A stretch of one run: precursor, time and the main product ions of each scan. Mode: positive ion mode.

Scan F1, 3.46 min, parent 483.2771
#mass/charge, Relative intensity
133.085, 56
188.109, 46
232.126, 47
298.175, 47
367.196, 48
454.216, 51
473.291, 48
473.940, 47
480.813, 89
481.233, 48
481.283, 49
481.315, 100
481.758, 50
483.271, 74

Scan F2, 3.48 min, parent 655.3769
#mass/charge, Relative intensity
155.077, 65
175.097, 64
305.164, 64
338.199, 60
349.927, 60
370.154, 69
518.257, 86
587.933, 62
604.239, 67
639.160, 62
644.364, 91
652.856, 85
653.318, 75
653.362, 100

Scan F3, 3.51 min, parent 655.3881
#mass/charge, Relative intensity
205.053, 66
245.080, 63
265.117, 71
329.176, 65
337.153, 69
374.320, 100
427.854, 62
483.223, 71
599.191, 65
600.966, 91
624.841, 78
653.332, 75
653.549, 82
655.386, 90

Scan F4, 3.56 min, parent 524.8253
#mass/charge, Relative intensity
165.013, 58
181.051, 100
188.096, 51
199.032, 49
221.135, 51
254.138, 50
264.052, 55
343.106, 69
391.178, 63
479.158, 51
503.614, 49
507.148, 64
522.911, 55
524.822, 89

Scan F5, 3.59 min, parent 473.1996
#mass/charge, Relative intensity
153.088, 30
199.066, 32
232.139, 32
242.990, 26
243.127, 27
277.159, 25
287.097, 28
335.190, 26
337.109, 28
434.002, 27
454.279, 32
471.223, 27
471.258, 25
473.206, 100

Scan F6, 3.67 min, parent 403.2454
#mass/charge, Relative intensity
133.086, 100
146.095, 50
151.044, 49
155.102, 49
177.112, 78
178.114, 41
199.127, 78
221.139, 92
243.153, 44
245.095, 37
265.169, 81
317.115, 83
383.155, 38
401.162, 52

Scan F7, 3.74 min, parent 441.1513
#mass/charge, Relative intensity
119.879, 16
124.080, 48
133.085, 21
155.099, 38
177.109, 38
178.109, 21
188.106, 28
221.141, 23
232.131, 27
282.135, 14
316.115, 16
392.104, 15
439.269, 19
441.153, 100

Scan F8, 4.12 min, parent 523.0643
#mass/charge, Relative intensity
102.081, 66
131.069, 57
168.105, 64
177.115, 79
199.126, 61
221.140, 87
243.156, 56
257.812, 64
265.164, 89
267.101, 62
309.179, 59
517.550, 56
521.302, 100
521.344, 76

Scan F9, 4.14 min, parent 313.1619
#mass/charge, Relative intensity
137.102, 25
149.096, 26
202.107, 28
221.037, 21
229.116, 17
239.186, 19
248.980, 28
251.171, 16
252.152, 26
253.149, 16
258.189, 19
277.173, 22
296.219, 25
313.162, 100

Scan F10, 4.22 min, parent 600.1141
#mass/charge, Relative intensity
133.087, 92
151.076, 65
278.164, 64
331.183, 73
390.222, 71
582.350, 70
583.809, 65
586.452, 66
588.864, 71
589.594, 67
591.707, 62
597.803, 64
598.321, 66
600.117, 100

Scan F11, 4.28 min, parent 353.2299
#mass/charge, Relative intensity
159.836, 18
162.086, 23
218.172, 28
218.871, 21
219.092, 26
225.005, 18
229.161, 24
242.172, 30
278.221, 19
279.091, 20
313.181, 19
351.167, 19
351.205, 23
353.231, 100

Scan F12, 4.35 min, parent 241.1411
#mass/charge, Relative intensity
122.896, 30
142.165, 52
163.078, 56
197.063, 49
221.114, 46
222.104, 33
224.194, 11
229.107, 53
239.085, 34
241.144, 100

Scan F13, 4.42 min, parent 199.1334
#mass/charge, Relative intensity
97.126, 42
107.091, 42
125.098, 100
143.113, 38
153.093, 32
161.064, 40
199.137, 80

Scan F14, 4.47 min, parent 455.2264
#mass/charge, Relative intensity
124.079, 9
125.094, 7
142.063, 8
194.080, 10
239.125, 8
249.087, 11
274.057, 8
277.090, 9
365.239, 7
411.090, 10
417.255, 8
453.241, 7
453.277, 15
455.223, 100

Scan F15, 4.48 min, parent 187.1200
#mass/charge, Relative intensity
141.085, 44
145.932, 28
146.999, 38
147.081, 12
152.011, 36
158.012, 19
163.941, 37
166.182, 5
167.075, 33
168.115, 57
168.978, 42
187.118, 100

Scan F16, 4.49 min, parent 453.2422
#mass/charge, Relative intensity
128.075, 91
131.069, 72
175.097, 67
177.118, 69
180.112, 84
197.116, 72
225.103, 72
246.084, 78
331.698, 100
353.221, 66
360.077, 77
375.218, 86
383.193, 73
451.255, 70

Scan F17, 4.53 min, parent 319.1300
#mass/charge, Relative intensity
127.112, 37
131.010, 36
229.008, 29
241.055, 37
242.054, 52
271.119, 54
298.278, 27
299.219, 50
303.192, 29
303.227, 38
309.154, 45
317.163, 50
317.194, 31
319.132, 100

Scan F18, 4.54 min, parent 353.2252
#mass/charge, Relative intensity
150.116, 16
171.969, 18
189.061, 21
278.995, 18
286.989, 16
291.151, 5
294.249, 21
309.025, 13
323.163, 17
323.220, 11
335.233, 15
351.212, 100
351.402, 9

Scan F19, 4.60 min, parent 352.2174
#mass/charge, Relative intensity
142.130, 66
217.073, 56
277.136, 70
292.229, 56
296.117, 100
307.994, 64
311.117, 58
319.222, 75
333.182, 66
334.171, 86
335.190, 80
336.240, 73
350.210, 70
352.222, 93

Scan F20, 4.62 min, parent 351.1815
#mass/charge, Relative intensity
234.290, 43
265.162, 57
276.944, 20
289.046, 35
291.158, 45
293.179, 10
309.200, 48
312.160, 13
343.147, 34
349.144, 39
349.152, 30
349.167, 35
349.198, 100
351.178, 80

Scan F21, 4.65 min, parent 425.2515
#mass/charge, Relative intensity
134.106, 45
164.918, 35
177.055, 40
181.938, 48
205.052, 43
215.109, 39
217.155, 41
271.923, 37
285.148, 36
313.836, 33
335.886, 45
357.100, 37
423.234, 100
425.248, 54

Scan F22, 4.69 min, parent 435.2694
#mass/charge, Relative intensity
135.008, 38
136.067, 52
219.156, 38
223.027, 44
224.021, 47
229.143, 40
233.125, 40
247.046, 43
293.230, 45
319.190, 43
389.695, 39
408.287, 39
433.286, 70
435.266, 100

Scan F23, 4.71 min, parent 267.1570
#mass/charge, Relative intensity
149.054, 26
191.141, 41
192.067, 41
207.017, 18
219.021, 23
234.854, 10
239.082, 40
245.061, 28
249.147, 29
260.301, 10
265.138, 24
267.155, 100

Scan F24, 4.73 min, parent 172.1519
#mass/charge, Relative intensity
88.061, 74
112.030, 72
115.037, 65
121.903, 15
125.966, 52
130.017, 63
140.099, 40
155.074, 46
155.106, 54
168.113, 56
172.148, 100

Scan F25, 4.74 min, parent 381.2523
#mass/charge, Relative intensity
181.048, 42
185.000, 42
191.915, 44
261.066, 44
270.085, 54
287.212, 52
294.755, 52
308.200, 61
321.159, 65
336.189, 56
351.671, 93
361.230, 75
379.201, 52
381.251, 100

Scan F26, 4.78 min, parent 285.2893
#mass/charge, Relative intensity
132.138, 9
135.126, 12
165.067, 14
197.055, 9
198.914, 10
211.126, 9
212.004, 11
221.188, 10
232.876, 11
240.229, 55
241.239, 20
269.131, 11
274.228, 10
285.289, 100

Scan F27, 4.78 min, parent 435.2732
#mass/charge, Relative intensity
140.064, 40
227.122, 41
317.982, 44
333.160, 44
338.210, 39
359.364, 40
364.224, 46
375.172, 48
416.265, 42
432.146, 46
433.148, 40
433.253, 57
433.301, 46
435.270, 100

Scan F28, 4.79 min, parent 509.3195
#mass/charge, Relative intensity
210.118, 47
223.158, 46
267.172, 48
290.259, 50
306.159, 50
317.166, 50
424.379, 58
428.258, 58
435.525, 47
450.267, 52
506.320, 47
507.283, 45
507.293, 57
509.322, 100

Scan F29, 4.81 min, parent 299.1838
#mass/charge, Relative intensity
116.137, 33
124.090, 50
206.122, 31
209.781, 33
220.966, 51
240.229, 46
257.273, 31
263.251, 36
273.175, 32
284.262, 34
291.145, 31
297.200, 29
297.227, 32
299.180, 100

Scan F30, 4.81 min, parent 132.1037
#mass/charge, Relative intensity
102.045, 94
106.064, 94
111.040, 76
113.962, 90
117.050, 56
125.955, 65
130.163, 100

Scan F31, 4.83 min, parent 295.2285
#mass/charge, Relative intensity
111.009, 28
111.114, 23
143.977, 23
160.133, 100
174.074, 32
248.121, 34
251.045, 24
256.252, 21
257.250, 37
277.206, 26
279.131, 29
280.146, 31
293.213, 26
293.240, 82

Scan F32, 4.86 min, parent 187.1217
#mass/charge, Relative intensity
99.064, 46
135.944, 57
145.111, 37
152.149, 14
170.015, 57
170.969, 23
185.109, 41
187.119, 100

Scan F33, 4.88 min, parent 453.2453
#mass/charge, Relative intensity
141.066, 47
187.063, 44
245.130, 50
259.175, 51
261.175, 45
306.184, 51
340.189, 51
341.225, 46
360.205, 65
368.013, 43
450.271, 62
451.257, 100
451.387, 59
453.248, 97

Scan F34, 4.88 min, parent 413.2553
#mass/charge, Relative intensity
126.056, 32
128.988, 30
145.987, 28
225.151, 36
273.188, 37
318.259, 38
325.148, 29
343.907, 29
359.979, 38
379.242, 32
395.373, 34
397.235, 29
411.256, 100
411.342, 45

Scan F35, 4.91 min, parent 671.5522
#mass/charge, Relative intensity
133.091, 51
137.035, 55
141.073, 48
171.137, 55
316.283, 77
356.274, 100
376.228, 46
397.279, 50
417.234, 45
425.458, 46
487.295, 44
637.264, 51
653.437, 46
669.931, 51

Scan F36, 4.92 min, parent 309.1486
#mass/charge, Relative intensity
131.047, 27
147.039, 31
161.063, 42
165.102, 27
180.059, 29
186.087, 31
229.095, 27
237.110, 32
252.124, 27
281.158, 29
287.144, 28
290.154, 30
307.186, 33
309.149, 100

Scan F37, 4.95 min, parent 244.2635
#mass/charge, Relative intensity
149.096, 27
155.000, 14
156.035, 7
189.050, 16
189.132, 26
201.192, 11
234.089, 24
242.154, 20
242.286, 29
244.260, 100

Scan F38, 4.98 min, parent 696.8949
#mass/charge, Relative intensity
295.070, 69
329.689, 72
331.078, 62
333.207, 67
338.115, 61
343.826, 57
417.255, 58
456.326, 61
469.243, 72
495.811, 58
575.559, 69
693.952, 85
694.414, 100
695.284, 87

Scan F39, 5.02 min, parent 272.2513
#mass/charge, Relative intensity
155.958, 14
178.000, 19
193.086, 4
193.914, 20
224.239, 14
225.119, 16
225.256, 13
236.244, 16
239.196, 14
254.247, 100
255.247, 11
270.164, 16
270.275, 12
272.252, 15

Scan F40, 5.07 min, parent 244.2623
#mass/charge, Relative intensity
95.083, 26
99.081, 23
107.015, 31
131.110, 25
132.990, 11
159.025, 23
164.053, 25
181.161, 24
194.047, 22
198.132, 15
198.985, 24
217.196, 18
226.257, 26
244.264, 100

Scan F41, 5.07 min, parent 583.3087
#mass/charge, Relative intensity
145.017, 60
265.159, 54
326.261, 58
327.256, 49
349.190, 62
404.251, 58
461.215, 60
463.351, 51
475.267, 54
551.316, 46
580.352, 65
581.276, 88
581.341, 80
583.307, 100

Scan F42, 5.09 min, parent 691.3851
#mass/charge, Relative intensity
120.054, 25
156.082, 30
288.908, 21
345.171, 22
347.192, 19
351.205, 20
385.340, 19
406.961, 20
471.263, 20
484.265, 19
671.432, 22
688.380, 25
689.404, 25
691.388, 100

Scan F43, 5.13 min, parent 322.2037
#mass/charge, Relative intensity
109.065, 25
123.046, 18
131.001, 17
135.119, 17
140.038, 89
176.964, 19
177.987, 22
265.020, 18
289.175, 16
300.065, 18
300.941, 19
301.701, 18
307.153, 17
322.206, 100

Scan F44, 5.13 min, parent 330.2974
#mass/charge, Relative intensity
134.995, 30
211.138, 31
228.232, 37
231.206, 34
253.016, 38
264.272, 30
282.277, 31
283.149, 40
294.278, 100
297.241, 35
312.291, 43
313.290, 40
314.140, 37
330.296, 50

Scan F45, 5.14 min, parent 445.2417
#mass/charge, Relative intensity
95.084, 27
119.090, 26
173.012, 28
213.051, 29
255.272, 32
273.001, 29
307.273, 27
344.191, 26
391.718, 32
410.280, 25
427.265, 25
442.350, 36
443.163, 29
445.239, 100

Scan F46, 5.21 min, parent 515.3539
#mass/charge, Relative intensity
127.113, 79
199.159, 89
225.107, 79
227.061, 86
264.049, 79
269.165, 100
315.864, 88
328.112, 82
377.117, 75
382.267, 79
439.350, 98
447.215, 74
474.231, 74
513.791, 86

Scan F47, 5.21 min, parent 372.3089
#mass/charge, Relative intensity
147.071, 25
211.103, 34
253.217, 88
254.214, 24
254.249, 42
255.250, 33
256.256, 28
295.189, 25
298.137, 26
313.211, 46
330.272, 27
354.263, 24
370.294, 47
372.313, 100

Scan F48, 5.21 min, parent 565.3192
#mass/charge, Relative intensity
125.099, 58
209.153, 60
227.118, 48
250.144, 48
287.077, 46
311.275, 52
347.192, 46
455.099, 45
503.258, 46
503.289, 45
506.186, 53
547.300, 44
563.303, 60
563.353, 100

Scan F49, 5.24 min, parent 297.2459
#mass/charge, Relative intensity
107.086, 36
162.139, 40
191.183, 52
193.191, 38
198.141, 40
198.990, 55
212.137, 48
235.211, 52
238.953, 41
257.249, 43
262.251, 40
280.264, 100
280.303, 51
281.213, 38

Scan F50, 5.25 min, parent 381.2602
#mass/charge, Relative intensity
126.027, 14
171.104, 15
173.015, 18
185.019, 15
191.147, 18
204.949, 21
223.007, 18
234.851, 16
253.104, 15
257.014, 25
272.136, 15
311.089, 19
341.192, 16
381.256, 100

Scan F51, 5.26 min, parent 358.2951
#mass/charge, Relative intensity
139.950, 69
187.025, 100
250.251, 60
271.258, 59
275.192, 63
284.977, 71
289.050, 60
297.172, 84
301.134, 59
305.220, 69
312.009, 81
328.202, 63
356.277, 61
356.333, 63

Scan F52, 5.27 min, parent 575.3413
#mass/charge, Relative intensity
171.112, 42
216.938, 41
227.127, 44
285.205, 37
289.139, 49
308.252, 68
369.204, 42
387.239, 100
397.221, 47
444.010, 38
539.321, 50
557.313, 75
558.330, 42
573.302, 40

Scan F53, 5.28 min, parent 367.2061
#mass/charge, Relative intensity
189.050, 52
210.156, 76
229.062, 58
268.257, 54
275.198, 69
287.215, 69
293.182, 65
306.271, 49
320.097, 46
324.194, 100
364.996, 51
365.143, 58
365.223, 48
365.277, 66

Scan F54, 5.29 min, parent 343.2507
#mass/charge, Relative intensity
108.993, 47
129.054, 49
150.926, 39
199.164, 47
210.133, 46
225.092, 37
267.156, 45
277.208, 39
306.198, 45
309.196, 48
309.231, 55
327.211, 51
341.233, 100
341.265, 37

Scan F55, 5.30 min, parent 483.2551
#mass/charge, Relative intensity
96.993, 19
163.114, 20
184.065, 20
189.974, 22
193.072, 18
197.147, 20
235.059, 22
265.195, 19
277.166, 21
280.123, 22
295.186, 28
323.267, 24
441.300, 24
483.251, 100

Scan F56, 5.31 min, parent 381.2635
#mass/charge, Relative intensity
175.152, 42
196.104, 36
214.136, 46
231.048, 25
231.209, 32
248.111, 50
297.179, 45
299.210, 32
323.228, 25
336.193, 33
379.219, 42
379.273, 32
379.362, 42
381.262, 100

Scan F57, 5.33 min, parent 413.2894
#mass/charge, Relative intensity
119.087, 100
120.082, 27
184.065, 24
201.008, 26
245.086, 26
277.222, 32
299.165, 26
338.181, 32
357.197, 29
369.132, 33
380.137, 27
411.195, 25
411.272, 45
411.348, 29

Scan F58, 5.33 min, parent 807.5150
#mass/charge, Relative intensity
217.049, 27
239.168, 25
315.153, 30
319.296, 27
393.308, 100
394.292, 25
394.320, 25
397.247, 26
438.191, 39
463.852, 26
475.206, 24
591.126, 24
692.411, 28
791.578, 26

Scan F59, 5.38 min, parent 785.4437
#mass/charge, Relative intensity
227.130, 15
237.132, 19
244.927, 16
303.106, 18
437.188, 100
438.195, 58
439.197, 21
630.645, 19
667.924, 16
709.955, 16
733.425, 19
767.453, 18
781.310, 17
783.399, 16

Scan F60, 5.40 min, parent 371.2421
#mass/charge, Relative intensity
135.080, 13
210.107, 14
219.010, 14
229.994, 12
237.145, 13
239.190, 11
262.915, 10
268.263, 100
269.267, 23
277.213, 11
310.247, 13
353.188, 11
369.209, 12
371.244, 19

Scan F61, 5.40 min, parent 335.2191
#mass/charge, Relative intensity
121.105, 23
133.075, 21
175.862, 26
200.090, 23
203.971, 23
221.038, 26
259.201, 21
277.130, 37
291.155, 21
316.048, 35
333.124, 26
333.157, 29
333.202, 46
335.218, 100

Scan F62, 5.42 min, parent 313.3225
#mass/charge, Relative intensity
105.063, 23
122.064, 20
127.074, 24
135.004, 28
182.952, 30
193.161, 21
268.265, 26
279.233, 24
281.210, 28
284.081, 23
292.770, 32
294.977, 42
297.299, 23
313.324, 100

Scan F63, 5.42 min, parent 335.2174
#mass/charge, Relative intensity
131.076, 20
135.006, 20
137.100, 17
158.959, 21
198.124, 21
247.062, 13
247.901, 28
269.141, 17
316.196, 22
316.292, 23
319.237, 16
330.799, 3
333.163, 31
335.221, 100

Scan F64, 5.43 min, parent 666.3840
#mass/charge, Relative intensity
128.016, 28
175.155, 28
181.086, 26
205.163, 29
243.146, 25
291.036, 24
309.312, 28
324.155, 25
366.299, 31
413.256, 24
604.944, 28
663.806, 31
664.398, 33
666.390, 100

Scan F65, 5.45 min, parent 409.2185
#mass/charge, Relative intensity
107.083, 38
110.074, 58
141.097, 38
149.110, 47
150.089, 41
156.112, 41
194.135, 40
292.126, 58
319.111, 49
330.180, 44
343.884, 54
378.319, 43
393.334, 43
409.220, 100

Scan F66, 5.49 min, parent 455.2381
#mass/charge, Relative intensity
133.089, 28
147.990, 24
154.861, 24
163.989, 28
172.074, 24
251.095, 30
259.134, 31
340.211, 23
409.659, 25
415.208, 23
417.255, 29
453.175, 27
453.249, 21
455.240, 100

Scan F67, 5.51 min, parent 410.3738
#mass/charge, Relative intensity
120.993, 8
128.894, 8
159.113, 8
216.870, 11
223.128, 9
274.136, 8
280.983, 9
312.062, 11
323.174, 9
338.350, 10
353.207, 10
370.154, 9
376.315, 10
410.376, 100

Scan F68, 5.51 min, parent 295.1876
#mass/charge, Relative intensity
117.067, 49
117.937, 45
125.097, 42
126.906, 20
142.120, 49
160.133, 78
161.089, 29
164.081, 54
187.148, 49
254.189, 50
284.258, 10
293.206, 47
293.240, 100
295.186, 47

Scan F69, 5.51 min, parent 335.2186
#mass/charge, Relative intensity
138.961, 16
141.982, 11
199.060, 14
221.022, 15
236.048, 19
251.250, 16
272.169, 21
314.302, 12
317.205, 14
333.200, 16
333.273, 11
333.316, 14
335.220, 100

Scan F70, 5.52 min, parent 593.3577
#mass/charge, Relative intensity
125.098, 62
143.104, 64
156.080, 61
254.941, 75
262.115, 64
267.117, 68
281.176, 74
370.426, 91
387.218, 70
495.372, 70
554.348, 70
566.134, 64
591.315, 63
591.377, 100

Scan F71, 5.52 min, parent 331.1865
#mass/charge, Relative intensity
199.145, 67
220.106, 100
221.227, 60
235.138, 85
268.266, 83
277.219, 75
284.312, 67
292.021, 72
296.293, 67
297.296, 80
311.756, 95
313.114, 70
314.311, 92
329.169, 68

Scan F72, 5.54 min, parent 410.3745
#mass/charge, Relative intensity
191.901, 18
238.224, 15
241.148, 20
292.266, 15
304.125, 15
328.159, 17
337.683, 20
350.329, 15
363.248, 15
365.695, 20
371.357, 17
376.379, 15
408.226, 17
410.374, 100

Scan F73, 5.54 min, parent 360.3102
#mass/charge, Relative intensity
132.106, 36
145.068, 27
203.067, 30
203.138, 30
217.140, 32
245.017, 46
255.228, 30
258.919, 24
287.252, 38
298.278, 36
345.244, 35
358.300, 30
358.327, 37
360.308, 100

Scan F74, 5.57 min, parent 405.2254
#mass/charge, Relative intensity
105.032, 74
149.067, 61
159.200, 68
167.111, 58
227.055, 100
285.175, 93
303.945, 68
305.116, 90
337.095, 75
353.749, 68
383.170, 79
383.225, 67
402.696, 65
403.280, 91

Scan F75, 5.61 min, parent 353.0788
#mass/charge, Relative intensity
139.830, 33
223.009, 32
229.113, 26
239.756, 28
261.034, 48
263.991, 33
293.179, 32
294.130, 32
311.124, 100
313.121, 26
335.246, 34
344.187, 40
351.213, 60
351.264, 37

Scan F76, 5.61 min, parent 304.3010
#mass/charge, Relative intensity
129.070, 26
163.149, 20
183.105, 24
193.163, 21
212.235, 26
229.086, 20
229.201, 16
242.960, 20
257.225, 21
268.175, 7
271.198, 16
284.291, 23
287.198, 21
304.298, 100

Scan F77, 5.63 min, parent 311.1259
#mass/charge, Relative intensity
93.120, 25
142.937, 18
160.940, 24
165.056, 18
172.860, 24
191.147, 19
237.126, 19
253.231, 23
267.150, 21
277.140, 24
291.195, 21
293.151, 21
293.192, 26
311.127, 100

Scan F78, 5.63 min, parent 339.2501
#mass/charge, Relative intensity
138.057, 7
143.009, 7
197.860, 11
257.075, 7
276.997, 8
279.078, 9
302.192, 9
305.116, 13
326.682, 12
330.170, 7
331.223, 8
335.967, 8
337.106, 100
339.252, 30

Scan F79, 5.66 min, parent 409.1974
#mass/charge, Relative intensity
107.051, 22
121.105, 24
138.015, 21
144.065, 18
173.133, 20
174.994, 18
211.989, 20
220.937, 18
241.040, 22
321.145, 24
347.136, 22
407.251, 19
407.379, 22
409.199, 100

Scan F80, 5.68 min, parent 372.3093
#mass/charge, Relative intensity
171.055, 19
213.045, 21
225.053, 17
255.234, 100
261.021, 20
261.073, 20
268.260, 29
269.267, 33
291.196, 21
311.124, 18
344.169, 17
352.710, 23
357.303, 20
372.315, 71

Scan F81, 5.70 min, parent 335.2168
#mass/charge, Relative intensity
177.017, 35
182.057, 42
188.017, 32
198.025, 29
260.793, 33
272.889, 35
300.955, 32
309.084, 39
317.145, 29
317.227, 40
333.153, 50
333.207, 75
333.311, 62
335.222, 100

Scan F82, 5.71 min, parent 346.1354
#mass/charge, Relative intensity
227.187, 28
254.094, 25
255.231, 100
256.233, 22
259.166, 30
263.235, 23
274.262, 29
282.277, 24
283.276, 37
323.118, 23
341.123, 30
343.333, 81
344.140, 23
344.327, 58

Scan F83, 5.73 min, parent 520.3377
#mass/charge, Relative intensity
122.942, 54
184.078, 100
199.171, 55
218.162, 62
238.028, 57
270.170, 56
277.106, 54
278.091, 59
303.314, 50
337.197, 51
447.173, 49
476.257, 53
517.297, 63
520.331, 74

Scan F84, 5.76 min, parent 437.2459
#mass/charge, Relative intensity
82.928, 84
135.082, 70
166.091, 86
191.047, 61
227.111, 66
267.153, 63
303.120, 70
324.276, 67
341.144, 79
367.189, 76
397.140, 70
430.274, 70
435.230, 79
435.288, 100

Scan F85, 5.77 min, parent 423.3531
#mass/charge, Relative intensity
234.144, 12
297.248, 10
300.313, 10
309.238, 10
320.147, 11
320.292, 100
321.293, 21
349.197, 11
387.244, 13
394.215, 11
417.218, 13
421.207, 10
421.339, 11
423.356, 28

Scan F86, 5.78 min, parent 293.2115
#mass/charge, Relative intensity
149.101, 40
160.132, 100
188.001, 52
198.985, 40
223.146, 41
231.112, 40
247.203, 36
259.211, 35
266.288, 31
274.186, 42
275.207, 40
276.196, 38
278.888, 38
286.060, 45

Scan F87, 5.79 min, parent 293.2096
#mass/charge, Relative intensity
91.903, 26
102.089, 24
108.138, 34
123.033, 20
143.104, 27
147.081, 23
156.092, 22
160.132, 100
161.132, 38
186.020, 28
191.111, 27
229.077, 28
246.940, 22
275.204, 30

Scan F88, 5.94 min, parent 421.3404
#mass/charge, Relative intensity
121.065, 13
123.070, 11
232.051, 12
249.203, 12
250.081, 13
296.293, 19
299.110, 13
316.125, 14
342.274, 12
351.794, 12
354.824, 16
404.936, 14
419.265, 13
421.338, 100

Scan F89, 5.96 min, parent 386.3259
#mass/charge, Relative intensity
201.208, 20
234.031, 15
245.076, 17
269.243, 28
275.938, 14
278.284, 17
282.275, 14
311.236, 17
312.164, 21
340.189, 14
379.017, 21
380.984, 20
384.234, 15
386.328, 100

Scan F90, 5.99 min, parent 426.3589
#mass/charge, Relative intensity
121.085, 23
131.003, 17
133.080, 21
154.062, 20
189.157, 21
202.914, 18
229.918, 31
265.172, 20
276.150, 17
323.227, 17
357.242, 21
402.173, 23
417.706, 23
426.354, 100

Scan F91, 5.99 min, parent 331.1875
#mass/charge, Relative intensity
95.031, 30
117.057, 38
135.006, 46
219.039, 42
219.876, 30
235.214, 48
237.224, 30
252.203, 29
262.128, 43
267.182, 46
269.203, 40
271.244, 29
289.157, 63
331.191, 100

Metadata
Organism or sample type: Homo sapiens
Instrument: maXis
Preparation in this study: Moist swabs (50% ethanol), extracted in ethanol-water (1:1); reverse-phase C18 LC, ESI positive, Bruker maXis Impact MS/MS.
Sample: extract: ethanol-water (1:1); material: skin swab; method: electrospray ionization (positive), C18 reverse phase, maXis Impact; clinical group: healthy
Dataset: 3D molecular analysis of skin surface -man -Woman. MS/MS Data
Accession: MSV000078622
